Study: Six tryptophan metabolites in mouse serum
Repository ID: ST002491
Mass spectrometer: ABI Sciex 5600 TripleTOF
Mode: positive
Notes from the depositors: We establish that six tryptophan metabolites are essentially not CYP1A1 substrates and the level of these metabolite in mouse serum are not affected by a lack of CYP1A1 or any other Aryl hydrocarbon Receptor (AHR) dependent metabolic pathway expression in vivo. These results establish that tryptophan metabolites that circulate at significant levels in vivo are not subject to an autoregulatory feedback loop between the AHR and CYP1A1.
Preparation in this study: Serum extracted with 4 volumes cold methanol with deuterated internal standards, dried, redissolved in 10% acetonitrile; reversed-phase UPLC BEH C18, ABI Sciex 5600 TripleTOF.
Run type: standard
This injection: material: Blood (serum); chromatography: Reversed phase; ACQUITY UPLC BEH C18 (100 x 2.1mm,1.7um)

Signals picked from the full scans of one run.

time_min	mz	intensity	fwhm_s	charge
13.81	826.6024	8.0e2	28	-
13.81	417.2956	5.3e2	26	-
13.86	435.7654	8.2e2	78	-
13.86	416.7860	7.6e2	18	-
13.86	108.0801	7.0e2	28	-
13.94	849.0565	8.9e2	21	-
14.03	217.1048	5.5e2	31	-
14.03	145.9533	3.6e2	18	-
14.12	98.9611	8.6e2	26	-
14.12	167.0680	5.6e2	26	-
14.16	816.8258	8.1e2	16	-
14.20	849.6263	7.7e2	26	-
14.25	432.2722	8.4e2	16	-
14.25	737.5773	8.2e2	26	-
14.25	371.3205	7.5e2	26	-
14.25	182.9622	6.4e2	83	-
14.29	898.1640	7.8e2	41	-
14.29	578.5232	7.6e2	26	-
14.29	115.9641	5.3e2	41	-
14.29	97.9998	3.5e2	26	-
14.38	313.2342	7.9e2	18	-
14.38	384.3241	7.9e2	31	-
14.38	823.1033	7.0e2	16	-
14.42	226.1789	4.6e2	21	-
14.51	339.1593	8.9e2	18	-
14.51	810.6987	8.7e2	36	-
14.51	441.2122	8.2e2	36	-
14.51	84.9940	7.9e2	119	-
14.55	792.6045	7.2e2	28	-
14.55	663.4555	7.2e2	31	-
14.55	228.1969	5.9e2	26	-
14.55	108.0807	5.7e2	18	-
14.59	823.5933	8.8e2	34	-
14.59	818.0840	7.8e2	18	-
14.63	331.2045	6.8e2	26	-
14.63	69.9933	5.5e2	207	-
14.63	876.6092	5.2e2	21	-
14.68	399.3076	7.7e2	13	-
14.68	371.3146	6.4e2	28	-
14.68	391.3361	5.9e2	23	-
